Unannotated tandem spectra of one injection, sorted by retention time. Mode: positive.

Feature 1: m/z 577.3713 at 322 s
MZ = [560.3369, 461.2730, 362.2054, 560.3690, 263.1402, 534.1557, 549.1850, 542.3171, 534.1668, 199.1434, 461.2981, 298.2160, 531.2643, 72.0811, 253.1818, 171.1546, 235.1429, 568.8355];
h = [1.000, 0.769, 0.477, 0.441, 0.418, 0.347, 0.252, 0.200, 0.166, 0.162, 0.154, 0.148, 0.132, 0.122, 0.114, 0.112, 0.110, 0.102];

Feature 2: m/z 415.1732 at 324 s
MZ = [376.2659, 369.1228, 281.0794, 275.1678, 225.0879, 137.0588, 219.1198, 189.0545, 302.1895, 122.0363, 218.1326, 167.0689, 397.1366, 293.1791, 209.1352];
h = [1.000, 0.743, 0.573, 0.534, 0.451, 0.352, 0.254, 0.177, 0.149, 0.142, 0.127, 0.111, 0.086, 0.074, 0.062];

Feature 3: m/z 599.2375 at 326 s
MZ = [406.1533, 346.1249, 286.0966, 226.0673, 166.0386, 105.0703, 425.1289, 185.0145, 144.0240, 485.1549, 377.0956, 305.0719, 404.8851, 257.0384, 147.0815, 213.0665, 426.1352, 124.9925];
h = [1.000, 0.818, 0.775, 0.391, 0.354, 0.353, 0.175, 0.126, 0.120, 0.105, 0.084, 0.080, 0.072, 0.063, 0.055, 0.052, 0.049, 0.049];

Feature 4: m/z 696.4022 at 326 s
MZ = [292.2261, 310.2364, 275.1982, 293.2140, 257.1939, 137.0973, 105.0735, 310.2641, 144.0288, 409.1676, 346.1210, 226.0615, 286.0970];
h = [1.000, 0.346, 0.320, 0.138, 0.130, 0.121, 0.097, 0.063, 0.048, 0.036, 0.033, 0.027, 0.023];

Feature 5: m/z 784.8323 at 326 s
MZ = [398.2417, 399.2416, 398.1605, 399.1661, 398.6678, 591.7356, 218.0773, 338.1324, 278.1065, 387.1748, 105.0697, 338.1528, 388.1982, 361.1122, 158.0455, 158.0555];
h = [1.000, 0.566, 0.292, 0.187, 0.178, 0.168, 0.137, 0.134, 0.081, 0.064, 0.054, 0.045, 0.032, 0.031, 0.031, 0.031];

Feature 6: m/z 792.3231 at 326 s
MZ = [388.1826, 389.1863, 105.0702, 405.2114, 406.2117, 106.0732, 121.0650, 267.1230, 404.2074, 268.1255, 387.1811, 346.1253, 406.1561, 286.0936, 122.0683, 269.1285, 147.0658, 406.6523];
h = [1.000, 0.882, 0.326, 0.220, 0.146, 0.126, 0.112, 0.104, 0.101, 0.082, 0.074, 0.049, 0.048, 0.042, 0.040, 0.036, 0.035, 0.034];

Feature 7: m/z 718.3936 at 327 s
MZ = [332.2172, 387.1823, 388.1772, 409.1602, 296.2589, 105.0695, 314.2763, 406.2074, 389.1925, 267.1189, 278.2461, 332.2810, 297.2647, 404.2013, 172.1339, 279.2291, 332.1620];
h = [1.000, 0.167, 0.147, 0.112, 0.079, 0.067, 0.059, 0.056, 0.052, 0.048, 0.042, 0.038, 0.034, 0.033, 0.033, 0.028, 0.023];

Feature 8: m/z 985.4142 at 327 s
MZ = [406.1482, 599.2391, 346.1246, 406.6578, 286.0938, 599.7413, 226.0699, 409.1562, 345.0235, 497.1393];
h = [1.000, 0.669, 0.413, 0.303, 0.240, 0.224, 0.048, 0.043, 0.030, 0.024];

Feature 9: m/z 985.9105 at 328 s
MZ = [406.1545, 599.7357, 599.2260, 406.6503, 286.0990, 599.7620, 600.2350, 346.1223, 155.0775, 406.6678, 600.2466, 425.1619];
h = [1.000, 0.959, 0.746, 0.560, 0.339, 0.299, 0.235, 0.227, 0.130, 0.070, 0.043, 0.036];

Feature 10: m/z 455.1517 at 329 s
MZ = [376.2617, 215.0405, 335.0923, 455.1548, 105.0675, 141.0006, 139.0284, 129.0021, 97.0108, 302.1808, 293.1839, 133.0149, 69.0456, 111.0440, 218.1306, 68.9823, 151.0283, 80.0485];
h = [1.000, 0.547, 0.490, 0.411, 0.176, 0.159, 0.136, 0.131, 0.114, 0.100, 0.099, 0.089, 0.087, 0.081, 0.057, 0.048, 0.047, 0.043];

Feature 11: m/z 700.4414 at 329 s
MZ = [296.2567, 279.2339, 278.2490, 105.0692, 387.1855, 261.2203, 147.0626, 121.0653, 95.0860, 163.1462, 314.2651, 233.2233, 196.1710, 173.1338, 295.2505, 294.2441, 267.1289, 111.0481];
h = [1.000, 0.358, 0.267, 0.251, 0.210, 0.096, 0.057, 0.052, 0.049, 0.048, 0.046, 0.039, 0.035, 0.033, 0.033, 0.032, 0.031, 0.027];

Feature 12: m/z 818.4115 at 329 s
MZ = [432.2361, 387.1780, 105.0696, 121.0671, 267.1210, 281.0943, 765.1967, 432.1974, 488.1165, 336.2634, 409.1634];
h = [1.000, 0.529, 0.142, 0.074, 0.063, 0.060, 0.053, 0.040, 0.037, 0.035, 0.029];

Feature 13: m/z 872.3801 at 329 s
MZ = [387.1804, 404.2061, 105.0695, 826.3257, 267.1199, 121.0648, 409.1595, 872.3835, 369.1699, 129.0546, 471.1999, 469.1714];
h = [1.000, 0.435, 0.188, 0.075, 0.070, 0.061, 0.060, 0.039, 0.038, 0.037, 0.028, 0.021];

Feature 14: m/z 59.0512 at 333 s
MZ = [43.0218, 59.0505, 41.0424, 42.0133, 53.0040, 42.8916, 44.0318, 42.0201];
h = [1.000, 0.158, 0.082, 0.065, 0.050, 0.043, 0.030, 0.020];

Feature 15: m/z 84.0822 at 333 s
MZ = [42.0380, 41.0421, 43.0580, 57.9388];
h = [1.000, 0.400, 0.124, 0.062];

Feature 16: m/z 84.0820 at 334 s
MZ = [42.0370, 41.0420, 43.0579, 41.9160, 57.9392, 68.0501];
h = [1.000, 0.323, 0.152, 0.043, 0.025, 0.021];

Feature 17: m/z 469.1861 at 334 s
MZ = [469.1861, 233.0771, 451.1800, 261.0705, 219.1040, 433.1806, 409.1690, 201.0911, 175.0434, 203.1043, 221.1197, 217.0535, 217.0843, 163.0737, 161.0581, 235.0940, 149.0574, 171.0847];
h = [1.000, 0.256, 0.252, 0.229, 0.205, 0.165, 0.120, 0.098, 0.092, 0.066, 0.039, 0.039, 0.039, 0.038, 0.038, 0.030, 0.028, 0.026];

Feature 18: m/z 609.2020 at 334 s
MZ = [473.1439, 441.1228, 549.1905, 385.1426, 490.1597, 413.1324, 472.1651, 413.1154, 137.0613, 577.1854, 506.1463, 440.1023, 396.1155, 395.1099, 414.1487, 355.0767, 163.0749, 506.1860];
h = [1.000, 0.289, 0.234, 0.177, 0.158, 0.145, 0.124, 0.106, 0.106, 0.091, 0.086, 0.080, 0.057, 0.057, 0.039, 0.027, 0.024, 0.021];

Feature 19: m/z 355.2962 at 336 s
MZ = [292.2295, 267.0041, 137.0961, 107.0507, 170.1187, 275.2038, 95.0514, 121.1031, 73.0480, 105.0704, 93.0758, 46.0670, 81.0768, 293.2060, 163.1078, 257.1834, 46.0712, 135.0432];
h = [1.000, 0.491, 0.430, 0.325, 0.142, 0.136, 0.133, 0.120, 0.093, 0.084, 0.079, 0.074, 0.074, 0.070, 0.052, 0.044, 0.037, 0.032];

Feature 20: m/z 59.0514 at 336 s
MZ = [43.0211, 41.0416, 42.0118, 59.0495, 41.0467, 44.0342];
h = [1.000, 0.120, 0.063, 0.049, 0.029, 0.025];

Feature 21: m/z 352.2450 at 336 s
MZ = [149.0205, 224.1284, 121.0301, 149.0343];
h = [1.000, 0.613, 0.451, 0.333];

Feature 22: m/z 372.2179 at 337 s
MZ = [268.0020, 73.0481, 60.0827, 74.0499, 355.1013, 73.0286, 111.0813, 98.9806];
h = [1.000, 0.521, 0.396, 0.306, 0.298, 0.135, 0.042, 0.039];

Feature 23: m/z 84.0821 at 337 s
MZ = [42.0360, 41.0420, 43.0564, 57.9340];
h = [1.000, 0.170, 0.155, 0.020];

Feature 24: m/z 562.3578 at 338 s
MZ = [545.2681, 545.2368, 173.0816, 86.0980, 155.0678, 397.2079, 298.2100, 457.2726, 213.1659];
h = [1.000, 0.435, 0.294, 0.207, 0.186, 0.148, 0.129, 0.080, 0.054];

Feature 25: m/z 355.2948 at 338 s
MZ = [292.2238, 293.2175, 266.9982, 275.2050, 257.1957, 123.0455, 95.0892, 81.0780, 121.1010, 109.0991, 73.0286, 275.1898, 155.1039, 133.0985, 93.0712, 67.0539, 46.0655];
h = [1.000, 0.718, 0.680, 0.521, 0.269, 0.232, 0.123, 0.113, 0.092, 0.088, 0.072, 0.070, 0.052, 0.048, 0.040, 0.034, 0.028];

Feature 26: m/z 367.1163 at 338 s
MZ = [367.1173, 309.0746, 337.0562, 311.0930, 279.1013, 153.0177, 325.0781, 297.0696, 265.0815, 95.0878, 189.0825, 189.0980, 133.0977, 337.0860, 335.1180];
h = [1.000, 0.217, 0.158, 0.109, 0.103, 0.046, 0.044, 0.042, 0.040, 0.036, 0.034, 0.034, 0.028, 0.023, 0.023];

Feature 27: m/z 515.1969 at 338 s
MZ = [515.1964, 498.2861, 247.0979, 123.1129, 465.1547, 191.0716];
h = [1.000, 0.303, 0.160, 0.151, 0.147, 0.047];

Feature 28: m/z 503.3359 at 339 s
MZ = [457.3317, 421.3164, 187.1440, 233.1564, 485.3176, 159.1149, 332.1992, 107.0827, 193.1196, 161.0978, 95.0866];
h = [1.000, 0.457, 0.426, 0.340, 0.294, 0.225, 0.162, 0.069, 0.062, 0.057, 0.043];

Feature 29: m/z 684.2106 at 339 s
MZ = [429.0853, 341.0161, 355.0681, 489.0477, 401.0064, 295.1050, 281.0494, 445.1151, 147.0666, 168.0893, 620.2211, 73.0463];
h = [1.000, 0.524, 0.375, 0.251, 0.227, 0.146, 0.143, 0.120, 0.103, 0.074, 0.071, 0.024];

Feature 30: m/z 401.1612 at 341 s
MZ = [383.1440, 151.0376, 151.0743, 355.1885, 91.0519, 137.0669, 107.0478, 88.0772, 137.0586];
h = [1.000, 0.314, 0.260, 0.161, 0.122, 0.100, 0.088, 0.080, 0.050];

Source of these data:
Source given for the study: unidentified soil organisms
Instrument: TripleTOF 5600
Material: soil
Method: positive mode, TripleTOF 5600
Study: Nitrogen deposition soil samples
